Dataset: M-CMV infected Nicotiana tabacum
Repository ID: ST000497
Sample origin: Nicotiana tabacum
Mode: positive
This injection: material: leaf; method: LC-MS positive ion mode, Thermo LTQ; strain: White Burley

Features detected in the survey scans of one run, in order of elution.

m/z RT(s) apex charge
257.4 159 1.3e4 -
501.3 159 1.2e4 -
439.4 159 4.6e4 1
381.3 159 3.2e4 1
454.1 159 3.2e4 1
302.1 159 2.9e4 -
352.1 159 2.3e4 -
597.9 159 1.7e4 -
443.1 159 1.4e4 -
620.9 159 1.3e4 -
493.6 159 1.3e4 -
469.5 159 1.2e4 -
506.5 159 1.0e4 -
607.1 160 5.9e4 1
609.1 160 4.3e4 1
216.2 160 3.8e4 -
258.0 160 3.7e4 -
628.3 160 3.6e4 1
413.2 160 3.6e4 1
591.3 160 3.5e4 1
459.4 160 3.4e4 -
110.1 160 3.2e4 -
385.5 160 3.1e4 -
272.1 160 3.0e4 -
456.4 160 2.3e4 -
590.3 160 2.2e4 -
460.2 160 2.2e4 -
319.2 160 1.8e4 1
384.5 160 1.6e4 -
229.1 160 1.5e4 -
578.1 160 1.4e4 1
613.3 160 1.4e4 1
505.4 160 1.3e4 -
480.0 160 1.2e4 -
458.3 160 1.2e4 -
480.5 160 1.1e4 -
422.2 160 2.9e4 -
386.1 160 2.9e4 1
834.3 160 2.7e4 1
596.8 160 2.2e4 -
